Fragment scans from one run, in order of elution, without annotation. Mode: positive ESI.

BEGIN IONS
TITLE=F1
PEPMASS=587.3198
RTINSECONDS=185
587.3258 999
286.1728 522
183.1475 291
211.1386 190
234.0984 171
155.0812 169
189.1221 154
120.0812 149
195.1462 149
155.1118 135
217.1138 128
211.1051 116
228.1236 116
257.1498 116
284.1394 111
342.2011 108
434.2439 106
555.3236 106
410.2362 101
275.1584 94
223.1158 89
520.2348 89
END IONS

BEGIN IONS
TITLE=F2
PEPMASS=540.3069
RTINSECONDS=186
215.1374 999
200.1371 560
427.2480 322
228.1357 290
211.1364 217
226.0905 196
183.1601 156
426.7553 153
294.1795 143
110.0999 135
365.2369 132
410.2621 130
227.9270 128
228.1071 126
340.9317 126
475.2726 124
418.7362 118
207.0008 114
345.2002 109
216.1435 107
248.9915 105
316.1893 105
END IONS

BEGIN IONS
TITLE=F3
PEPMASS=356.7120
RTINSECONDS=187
229.1571 999
240.1452 443
183.1260 277
230.1616 190
177.1155 178
249.1290 165
223.1029 162
180.0726 140
181.0970 130
227.1656 126
291.1784 126
217.1186 123
124.0832 121
216.1160 117
355.0549 112
233.1377 110
341.0993 105
354.9971 87
319.1745 85
338.1530 78
291.1504 64
279.0628 55
END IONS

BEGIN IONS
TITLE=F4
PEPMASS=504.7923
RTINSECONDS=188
230.1139 999
327.1667 202
110.0764 182
389.1950 182
84.0787 174
265.1841 169
339.1964 158
225.1532 156
184.1557 143
213.1509 140
198.1219 138
409.1558 132
243.1376 125
303.1697 125
266.1221 114
201.1073 112
452.2370 109
409.2068 101
468.2618 99
468.2117 96
422.2376 93
438.2048 93
END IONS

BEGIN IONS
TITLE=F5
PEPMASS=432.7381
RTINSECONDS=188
230.1143 999
271.1414 326
391.2425 284
243.1513 202
395.1639 172
231.1747 166
86.1014 163
321.1575 142
343.1369 130
225.0929 124
231.1317 118
272.1504 112
426.2421 103
195.0767 81
252.0806 51
END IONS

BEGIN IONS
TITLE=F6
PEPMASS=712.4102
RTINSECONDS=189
712.4158 999
229.1458 180
320.1278 135
201.1257 131
695.4232 126
258.1145 122
320.1744 122
245.1312 104
266.1205 104
489.6794 104
183.1191 102
582.2444 102
159.1149 100
376.2312 97
414.2444 97
469.2365 97
483.3197 97
166.0987 95
377.2175 91
455.2728 91
231.0807 87
230.1172 85
END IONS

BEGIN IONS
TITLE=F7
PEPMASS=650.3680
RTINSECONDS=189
230.1082 999
428.2140 505
226.1223 484
331.1579 417
429.2178 299
323.1801 293
195.1100 240
266.1225 229
267.1308 227
315.1502 219
533.6941 214
250.1563 198
212.1370 193
430.2404 175
235.1178 173
252.1757 173
183.1280 170
102.0466 160
115.0852 160
181.0942 160
484.9006 157
495.2108 155
END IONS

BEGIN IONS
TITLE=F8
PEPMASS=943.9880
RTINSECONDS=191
943.9898 999
297.1677 117
261.0645 103
658.2184 92
588.2538 84
538.2803 82
635.3066 79
674.1110 79
303.1620 77
465.1722 76
235.0567 74
937.5214 74
417.1772 73
394.9844 71
667.2773 68
365.1735 66
629.2974 66
401.2035 63
626.7797 62
196.1160 60
644.0162 60
409.1733 58
END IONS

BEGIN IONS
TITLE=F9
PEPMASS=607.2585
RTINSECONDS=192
607.2613 999
98.0575 141
302.1508 141
184.1077 130
183.0876 109
236.0875 94
472.2077 87
436.2034 85
182.1222 83
305.9609 83
306.1039 83
246.0896 82
259.1355 82
403.1500 73
218.1522 70
455.2234 70
197.0728 68
326.2133 68
555.3085 68
279.0652 63
297.1402 63
229.1551 61
END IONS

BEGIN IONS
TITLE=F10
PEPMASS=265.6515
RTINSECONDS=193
86.0881 999
127.0858 999
186.1206 982
120.0769 965
120.0605 880
246.1037 813
207.9825 796
183.1501 660
155.0791 254
END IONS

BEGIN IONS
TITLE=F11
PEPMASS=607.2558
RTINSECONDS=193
607.2532 999
417.1669 118
605.3680 86
226.1259 62
605.3273 62
403.1605 60
105.0505 59
304.0975 55
322.1053 51
336.1607 51
288.1385 48
604.3500 47
604.3325 46
187.1044 45
279.1472 45
326.2223 45
315.1325 44
335.1267 42
245.1384 39
418.0957 39
230.1048 38
244.1376 38
END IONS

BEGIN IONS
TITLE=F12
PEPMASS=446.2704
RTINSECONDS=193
326.2075 999
229.1541 488
245.1797 296
266.1212 261
331.1078 250
226.1143 211
217.1072 200
295.1150 196
340.1625 188
86.1022 177
372.2191 165
403.8576 154
183.1487 123
317.7056 115
423.3294 111
326.1534 104
308.1569 100
344.9229 73
END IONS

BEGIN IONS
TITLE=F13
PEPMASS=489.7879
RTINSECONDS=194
326.2083 999
229.1539 729
173.1293 551
327.2306 441
226.1199 420
453.2448 323
340.1649 209
201.1210 175
230.1491 173
239.1201 150
199.1222 144
242.1955 137
292.0963 137
312.1620 137
327.2046 135
202.1276 133
227.1344 127
297.1457 125
454.2417 125
243.1036 118
326.1722 116
456.0418 116
END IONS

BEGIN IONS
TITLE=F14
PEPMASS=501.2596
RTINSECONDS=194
230.1135 999
231.1166 119
213.0887 79
215.1362 79
183.1451 78
408.1904 67
301.1867 45
232.1249 41
240.1751 39
214.0812 37
201.1282 36
453.2482 32
329.1873 32
365.2256 32
END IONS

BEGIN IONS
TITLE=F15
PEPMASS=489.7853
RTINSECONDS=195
326.2072 999
229.1556 889
173.1309 332
340.1634 304
201.1217 193
226.1185 166
453.2485 134
327.2092 128
326.1693 123
356.1933 99
229.1300 95
425.2526 80
233.1242 76
454.2474 71
243.1192 70
324.1695 70
295.1416 67
213.1258 66
420.2391 66
294.1509 65
426.2606 62
256.9836 61
END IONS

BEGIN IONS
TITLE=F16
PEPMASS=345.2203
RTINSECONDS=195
229.1552 999
251.1503 711
223.1540 405
110.0696 192
183.1597 162
116.0710 155
234.1220 138
233.1056 127
178.1442 125
291.1176 125
224.1598 123
166.0605 103
283.0703 99
252.1606 92
251.0602 80
161.0587 78
183.1237 75
243.1424 60
178.1204 52
320.2285 50
252.3079 35
165.0771 34
END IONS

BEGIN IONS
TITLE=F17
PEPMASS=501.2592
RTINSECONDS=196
230.1140 999
173.1290 430
215.1434 197
231.1096 190
340.1631 134
226.1133 125
174.1299 118
313.1814 106
201.1289 93
212.1019 93
186.1045 78
199.1457 78
183.1490 75
213.0809 70
227.1266 67
155.0927 66
312.1641 66
188.1155 65
185.0901 63
87.0659 62
110.8803 62
226.1382 61
END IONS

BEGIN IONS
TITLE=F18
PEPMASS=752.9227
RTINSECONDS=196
215.1389 999
653.3610 983
654.3604 389
340.1608 310
226.1180 216
453.2503 200
316.1837 149
425.2526 117
230.1117 116
540.2842 116
635.3619 113
545.3000 112
454.2481 105
426.2367 97
655.3656 97
185.0988 95
312.1908 90
638.3392 86
227.1303 84
195.1203 80
308.2001 79
167.1263 71
END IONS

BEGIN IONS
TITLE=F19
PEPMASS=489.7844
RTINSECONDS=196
326.2079 999
173.1287 308
229.1537 302
226.1184 290
453.2430 227
340.1672 218
201.1221 175
436.2193 137
425.2528 131
322.1703 101
454.2451 96
229.1103 95
313.1347 85
420.1927 84
159.1118 76
291.1294 76
371.1633 76
482.3108 76
173.0837 75
327.2232 72
326.1562 67
155.0716 66
END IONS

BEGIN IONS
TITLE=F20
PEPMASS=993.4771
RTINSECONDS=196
993.4698 999
505.2059 678
376.1874 615
358.1335 575
261.1240 539
618.2830 495
247.0977 321
477.2126 239
327.1483 218
621.2574 218
601.2661 204
390.1812 183
378.1927 181
619.2765 181
670.3163 181
323.0878 178
506.1980 176
408.1810 174
489.2728 171
765.3524 171
443.1592 169
918.2640 169
END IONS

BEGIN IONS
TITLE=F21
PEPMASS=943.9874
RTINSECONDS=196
943.9957 999
341.1866 211
348.1611 166
924.4794 163
363.0363 154
233.1028 150
589.2537 147
926.4283 135
205.1047 128
428.2029 118
299.1062 112
444.5155 109
762.2702 106
504.1854 102
527.2695 102
552.2665 102
617.2915 99
539.0773 96
863.3411 96
941.5632 93
249.1474 90
335.0990 86
END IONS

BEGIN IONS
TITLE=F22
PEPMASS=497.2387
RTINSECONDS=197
116.0715 999
136.0724 446
247.1021 366
376.1873 303
358.1325 235
333.1087 226
389.2159 223
269.0981 202
233.1288 196
116.0408 193
213.0485 190
229.1490 170
118.0734 166
140.1062 161
261.1003 161
393.1455 158
427.2438 152
230.0754 146
230.1060 143
233.1570 137
488.1839 137
245.1111 134
END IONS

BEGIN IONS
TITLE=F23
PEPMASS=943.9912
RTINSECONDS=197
943.9976 999
152.0410 229
424.4923 204
480.5176 204
550.7195 204
861.4358 204
266.1255 182
182.0918 160
580.2177 160
303.0663 157
656.8162 157
619.3124 135
244.1212 128
323.1670 128
603.2720 125
942.4426 125
342.1671 110
450.1540 110
670.3021 110
341.1554 106
330.1993 97
368.1992 91
END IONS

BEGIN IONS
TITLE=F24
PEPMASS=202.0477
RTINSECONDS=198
202.0490 999
165.0870 175
181.9935 175
184.1259 144
123.1178 113
END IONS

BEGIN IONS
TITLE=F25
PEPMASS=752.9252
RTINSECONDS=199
215.1375 999
653.3582 659
340.1581 417
226.1200 385
654.3536 298
227.1233 261
635.3541 222
341.1586 193
522.2596 193
230.1127 167
410.2476 163
409.2231 156
625.3771 154
316.1867 153
201.1264 151
308.1847 140
266.1858 135
455.2311 133
453.2412 130
636.3422 128
437.1858 124
212.1021 122
END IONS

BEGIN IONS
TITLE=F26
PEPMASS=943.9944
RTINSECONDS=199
943.9987 999
545.6937 176
363.1805 154
491.9415 130
413.1927 114
445.2012 108
760.4064 108
350.9697 104
652.0189 104
487.0608 100
828.3813 100
625.7334 98
927.4896 98
941.4722 90
611.2671 88
276.1134 84
651.2327 82
847.3449 82
428.2292 80
662.2607 78
767.3374 78
365.2170 76
END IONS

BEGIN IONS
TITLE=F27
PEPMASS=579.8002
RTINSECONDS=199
229.1532 999
440.2479 146
309.1474 103
230.1635 80
534.2304 67
184.1064 57
212.0995 57
263.1387 50
169.0953 45
185.0927 43
167.0817 38
441.2494 38
185.0622 37
235.1104 35
326.2091 35
264.1369 34
395.2409 33
332.1500 32
490.2166 32
516.2015 31
350.1354 31
END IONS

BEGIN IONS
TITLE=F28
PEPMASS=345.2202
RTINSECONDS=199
229.1561 999
251.1518 354
178.1348 318
110.0714 273
251.1148 264
224.1557 246
230.1594 246
223.1595 242
257.0690 237
138.0594 211
223.1398 197
300.9308 197
284.1104 179
321.1986 152
327.1956 121
END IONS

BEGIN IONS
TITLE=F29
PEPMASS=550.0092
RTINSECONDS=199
230.1131 999
365.2199 292
231.1150 179
263.1369 156
337.2283 136
235.1492 134
217.1362 115
247.1304 98
136.0734 89
213.0822 86
264.1433 81
183.1535 77
155.1200 66
188.1519 65
380.1945 62
115.9575 61
302.1671 61
400.2077 57
526.9896 57
177.1601 53
184.1491 51
229.1139 51
END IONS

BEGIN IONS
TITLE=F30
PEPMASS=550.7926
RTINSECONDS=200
230.1142 999
337.2231 142
365.2180 132
231.1142 132
263.1397 116
213.0913 114
245.1292 106
235.1466 74
155.0844 61
212.1071 58
217.1292 55
264.1416 49
236.1434 48
399.2046 41
240.1727 36
338.2202 34
512.2906 34
252.1387 33
246.1270 33
342.1844 33
116.0733 32
399.1774 30
END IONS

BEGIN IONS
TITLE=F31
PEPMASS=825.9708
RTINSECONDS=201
825.9675 999
693.9265 142
247.8899 123
581.9334 118
189.0909 89
256.9523 83
339.9369 71
580.2994 69
822.5099 69
629.2839 67
394.1571 66
685.3661 64
216.0948 61
447.9008 61
401.8906 60
554.1289 60
636.1949 54
193.1352 53
263.9016 52
428.2190 52
418.8505 51
783.1635 51
END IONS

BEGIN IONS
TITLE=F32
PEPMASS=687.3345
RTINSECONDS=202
229.1538 999
440.2514 398
217.0819 203
230.1557 193
534.2195 184
212.1052 176
441.2512 129
619.2656 96
171.0741 76
535.2258 76
185.0889 69
309.1470 68
183.1488 63
288.1180 57
213.1092 56
195.0764 51
687.3370 51
167.0812 50
419.1888 50
553.3315 49
332.1219 49
343.2061 43
END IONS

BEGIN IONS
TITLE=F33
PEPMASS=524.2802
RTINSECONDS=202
199.1422 999
171.1519 656
425.7140 544
245.1147 285
245.1318 281
517.7864 259
250.9055 255
425.2108 228
373.1669 220
215.1364 212
183.1480 197
509.2159 189
180.0846 185
429.2285 185
445.2340 170
306.0436 166
348.1758 162
213.1237 158
218.1334 158
262.2390 158
426.2191 158
266.1411 154
END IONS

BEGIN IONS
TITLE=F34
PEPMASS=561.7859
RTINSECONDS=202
235.1451 999
230.1181 374
264.1388 357
360.1942 321
339.1785 297
217.1412 251
229.1159 251
261.1041 251
263.1506 236
232.1270 233
337.2155 222
472.9813 222
167.0437 212
185.1142 212
292.1192 212
253.0892 201
136.0778 198
147.0442 187
240.1677 187
235.1158 180
236.1351 180
431.2111 180
END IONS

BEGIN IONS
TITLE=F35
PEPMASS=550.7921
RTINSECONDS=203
230.1127 999
337.2221 131
231.1151 112
365.2123 88
263.1400 71
235.1467 67
116.0715 66
507.2707 64
213.0880 60
183.1500 59
264.1419 51
302.1573 49
217.1309 49
233.1346 49
330.1505 42
133.9719 39
245.1346 35
360.1804 35
366.2154 35
433.9307 35
236.1483 34
479.2609 33
END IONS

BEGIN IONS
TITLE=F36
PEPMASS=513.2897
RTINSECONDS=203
245.1152 999
171.1490 343
342.1818 166
199.1477 150
181.0921 138
233.1624 99
365.1847 98
209.0980 97
223.0873 94
317.1558 87
293.2067 82
358.2108 82
428.2510 79
191.0819 74
296.1993 74
118.0927 70
120.0754 70
246.1280 70
357.1529 70
456.2161 68
455.2690 65
252.1346 64
END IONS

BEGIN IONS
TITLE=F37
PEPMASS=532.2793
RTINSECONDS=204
330.1469 999
443.2368 740
302.1503 454
203.1401 317
444.2301 243
284.1401 230
229.1562 178
332.1406 174
330.1070 170
86.0967 133
227.1692 129
87.1015 118
199.0633 112
296.1118 110
285.1330 106
415.2359 106
329.9658 104
426.6531 104
217.0685 95
331.1565 91
116.9523 87
162.0359 85
END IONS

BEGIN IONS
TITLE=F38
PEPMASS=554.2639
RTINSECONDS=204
554.2642 999
230.1181 226
483.2200 161
116.0743 129
360.1866 120
244.0340 114
370.1367 104
334.1620 95
207.1246 93
86.0499 90
551.1646 89
318.1119 86
232.1188 84
229.1514 81
221.1367 68
245.1455 68
301.1375 68
324.1917 65
331.1232 65
337.2001 65
257.0533 64
363.1565 64
END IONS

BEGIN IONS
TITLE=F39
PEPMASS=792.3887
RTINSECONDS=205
792.3923 999
383.2307 711
790.4099 571
245.1245 396
326.1678 370
327.1726 292
217.1307 276
227.1025 276
235.1309 195
274.1284 183
473.2511 175
270.1435 171
286.1766 156
328.1682 144
539.3669 144
444.2352 134
230.0556 132
233.1237 122
269.1572 118
343.1391 118
543.2885 118
234.1327 116
END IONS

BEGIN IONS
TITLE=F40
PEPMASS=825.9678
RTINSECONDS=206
825.9674 999
357.9133 115
410.9025 100
261.9124 82
355.9052 78
695.9626 77
467.2137 74
693.9481 74
522.2770 73
227.9237 70
320.9716 69
337.8922 68
470.9062 68
607.5272 66
236.0811 65
369.1120 65
245.8851 64
581.9432 64
639.2396 62
240.1164 61
317.9395 61
410.9568 61
END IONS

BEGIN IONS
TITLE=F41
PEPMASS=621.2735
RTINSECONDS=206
621.2800 999
540.0048 308
477.9805 204
331.9505 167
246.9292 159
329.9570 155
558.0161 146
393.9707 128
475.9789 128
333.9453 127
380.1314 127
413.9743 125
274.9352 119
351.9533 119
302.1624 117
382.2081 117
183.1547 112
250.9149 107
248.9891 103
269.9393 103
352.9357 99
559.9906 99
END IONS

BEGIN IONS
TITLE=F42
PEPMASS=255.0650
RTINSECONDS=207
255.0670 999
255.1118 180
END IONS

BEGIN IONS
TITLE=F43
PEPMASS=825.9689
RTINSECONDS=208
825.9680 999
321.9359 169
299.9290 157
377.9116 135
581.9122 135
693.9387 130
213.1325 120
337.8930 118
469.9322 114
516.7018 107
574.2349 100
682.8215 98
264.8902 97
264.9745 93
266.8765 93
396.2104 91
179.1299 88
579.9343 88
695.9572 86
824.4574 86
434.9417 84
477.2725 81
END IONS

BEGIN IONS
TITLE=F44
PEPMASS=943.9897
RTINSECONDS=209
943.9875 999
527.2759 191
477.9863 137
213.1270 105
915.1256 97
342.1883 95
787.5911 93
924.5408 88
645.3381 86
526.2386 78
528.2625 78
933.5184 78
942.4809 76
169.0680 74
467.2348 69
832.7454 67
942.4131 67
656.3585 65
653.3754 63
323.1651 61
321.2455 59
738.7731 50
END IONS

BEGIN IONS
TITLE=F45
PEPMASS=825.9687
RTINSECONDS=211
825.9624 999
581.9311 164
265.8934 104
517.2391 91
247.1102 87
823.4435 86
672.3251 85
202.1205 79
229.1247 79
277.9296 77
174.1304 76
185.0923 72
317.1499 71
469.9263 71
274.0840 70
294.1367 70
523.1307 70
623.3145 70
778.0584 69
204.0855 67
277.8974 67
710.3393 67
END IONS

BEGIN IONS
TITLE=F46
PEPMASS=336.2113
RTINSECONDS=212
132.1018 999
120.0810 583
171.1482 428
86.0994 334
217.1295 332
199.1472 271
126.0572 187
212.1320 174
195.1208 167
121.0829 145
245.1302 141
314.1901 135
294.1757 131
167.1214 130
279.1679 118
120.0625 104
297.1884 104
153.1392 103
172.1603 96
195.0863 93
197.1287 91
103.0534 84
END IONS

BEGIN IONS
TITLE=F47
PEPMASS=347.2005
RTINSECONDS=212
171.1497 999
199.1418 913
172.1512 286
267.1120 159
306.9380 159
316.1422 157
170.1331 139
235.1062 139
342.1931 139
237.1246 131
153.1061 116
159.0709 101
170.8490 101
337.1716 78
171.1851 73
188.8511 61
END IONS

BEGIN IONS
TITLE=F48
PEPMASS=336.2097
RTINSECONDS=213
132.1022 999
120.0814 750
171.1494 645
199.1463 452
195.1115 284
245.1296 272
86.0923 138
121.0831 138
314.1844 137
279.1721 129
217.1375 127
294.1784 125
182.1178 112
296.1956 102
172.1489 97
167.1179 89
87.0980 67
198.1364 67
134.1075 67
214.1498 52
127.0581 48
268.2113 46
END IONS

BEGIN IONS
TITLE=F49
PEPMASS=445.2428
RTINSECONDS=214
229.1540 999
245.1274 612
383.2188 501
246.1337 489
217.1319 475
263.1378 416
236.1490 396
235.1464 393
399.1969 369
264.1394 278
286.1724 261
183.1508 240
263.1119 240
86.0976 193
229.1225 193
400.1084 193
136.0737 190
235.1223 185
120.0585 179
240.1664 176
408.1940 173
365.1708 164
END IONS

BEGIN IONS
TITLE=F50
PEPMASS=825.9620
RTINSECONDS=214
825.9722 999
245.8936 117
267.9119 102
263.9059 98
822.0269 96
581.9208 80
231.0974 76
245.1252 69
447.2231 67
695.9518 67
469.8959 63
258.1721 62
353.9185 61
823.4458 61
321.9241 59
315.1344 58
466.2366 58
577.2752 58
500.2361 57
266.8846 56
715.3879 56
781.2733 56
END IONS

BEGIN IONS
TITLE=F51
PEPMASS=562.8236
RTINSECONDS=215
344.1823 999
171.1479 402
199.1456 373
342.1800 370
118.0888 331
472.2940 204
245.1280 192
227.1023 184
345.1881 184
455.2658 176
229.1078 122
172.1502 115
200.1477 111
473.2358 110
472.2397 105
247.1290 102
228.1104 101
261.1563 98
199.1089 97
455.2255 97
556.3557 94
358.2212 91
END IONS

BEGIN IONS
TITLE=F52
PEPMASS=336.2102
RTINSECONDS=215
171.1527 999
120.0807 577
199.1459 462
195.1195 459
217.1371 242
91.0547 233
86.1028 220
294.1843 220
294.1445 216
98.0619 193
263.1229 180
240.1221 177
279.1868 151
295.0156 147
315.1907 141
132.1013 134
245.1421 134
133.1135 124
296.1932 118
182.1197 115
331.2106 115
169.1330 92
END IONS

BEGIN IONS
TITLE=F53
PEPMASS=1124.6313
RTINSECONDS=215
1124.6344 999
926.4919 852
455.2574 578
583.3276 354
781.4775 341
342.1825 240
427.2730 216
782.4603 188
927.5117 181
344.1915 175
473.2965 171
926.3802 171
555.3248 157
246.1177 140
472.2649 134
584.3429 129
468.2414 117
655.4094 117
424.9671 114
810.3859 112
469.2543 110
653.3964 110
END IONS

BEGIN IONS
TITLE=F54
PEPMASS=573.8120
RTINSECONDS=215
199.1403 999
171.1508 283
344.1718 283
404.7220 280
453.2055 239
445.1904 232
175.0588 217
347.2540 217
359.0888 217
358.2159 214
229.1440 204
446.1540 170
406.2214 166
527.2488 160
564.7838 154
215.1280 151
571.2333 151
227.1102 148
198.0933 145
481.2674 145
302.1873 141
244.1356 135
END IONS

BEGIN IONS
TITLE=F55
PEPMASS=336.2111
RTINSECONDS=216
132.1006 999
245.1335 474
171.1528 367
120.0817 322
86.0965 288
279.1729 187
197.1239 180
295.1913 164
296.2067 161
314.1774 161
172.1573 145
267.1007 136
294.1709 114
180.1021 104
199.1052 104
END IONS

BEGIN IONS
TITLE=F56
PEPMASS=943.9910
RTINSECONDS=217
943.9878 999
423.1629 113
565.9752 113
327.1517 111
621.7851 95
794.3704 92
323.1307 91
209.0861 83
567.2065 81
632.2796 81
374.0868 76
474.9331 76
903.0289 75
274.0653 70
503.1877 68
742.5063 68
285.0668 67
422.6923 67
527.2892 67
465.2640 65
592.2645 60
229.1456 59
END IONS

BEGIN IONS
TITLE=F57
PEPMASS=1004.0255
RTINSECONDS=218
943.9937 999
945.0010 530
414.5047 274
943.8972 192
552.3218 187
331.1633 170
758.6388 170
783.3439 148
510.5068 137
747.8124 132
593.2495 126
263.1479 121
543.2545 118
213.0824 107
435.1936 107
699.1246 107
719.9518 107
775.3716 107
793.3268 107
773.3104 104
367.1649 99
594.2196 96
END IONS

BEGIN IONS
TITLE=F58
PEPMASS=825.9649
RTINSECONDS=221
825.9675 999
581.9385 138
431.9362 85
693.9384 74
379.9103 70
284.1206 69
453.9488 64
413.1032 63
281.9140 59
320.9391 58
339.8974 58
630.7278 58
227.0045 57
320.2173 57
469.9333 57
359.9116 56
234.9711 55
335.9021 55
230.9249 51
326.2065 50
217.0124 49
336.8806 49
END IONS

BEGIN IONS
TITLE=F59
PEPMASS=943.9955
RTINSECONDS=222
943.9905 999
380.7213 104
734.0090 101
592.2449 93
230.1089 86
787.0270 84
498.9544 82
255.1036 78
281.0502 78
858.7112 75
665.0577 72
838.4293 70
488.2216 67
708.9061 65
777.3849 62
842.2977 62
480.4913 61
629.6855 58
797.8354 58
908.7784 58
635.0219 56
263.1936 47
END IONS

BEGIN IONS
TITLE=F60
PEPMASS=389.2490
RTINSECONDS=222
231.1756 999
371.3103 680
144.0829 541
325.2334 153
END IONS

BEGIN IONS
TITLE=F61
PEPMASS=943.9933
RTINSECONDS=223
943.9952 999
696.2557 110
582.8222 107
597.2984 89
707.2329 89
883.3964 84
769.3598 82
417.1188 74
166.0826 67
326.8859 62
528.3077 62
482.1819 60
677.9709 60
647.7914 59
662.3977 59
668.2128 57
808.0579 57
594.2258 55
386.2484 52
473.2802 50
657.3726 45
706.8274 45
END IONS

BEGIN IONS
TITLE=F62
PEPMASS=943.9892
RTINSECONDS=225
943.9899 999
836.2654 116
464.1439 98
903.2483 95
495.1845 86
407.9839 81
536.3707 74
572.7986 72
534.2083 69
643.9630 69
344.2132 67
404.0398 67
740.5407 67
928.2316 67
363.8973 66
642.2374 66
480.1008 64
633.3046 64
274.1020 62
402.8159 62
537.2936 55
644.2947 53
END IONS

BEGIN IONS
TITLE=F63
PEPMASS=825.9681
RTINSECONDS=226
825.9642 999
725.4167 578
344.1776 425
245.1257 240
342.1866 178
726.4148 177
169.1290 120
707.4130 120
299.9181 114
405.8997 114
238.9597 112
693.9495 111
230.1156 105
235.0622 103
293.1958 103
606.3365 102
355.1674 99
397.2729 97
191.0823 94
424.9287 93
344.1380 91
709.3977 91
END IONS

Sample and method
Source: Staphylococcus aureus
Instrument: maXis
This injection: extract: ethyl acetate/methanol 50/50, SPE Oasis HLB; clinical group: atopic dermatitis; material: bacterial isolate extract
Project: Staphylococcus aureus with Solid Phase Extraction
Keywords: metabolomics, LC-MS
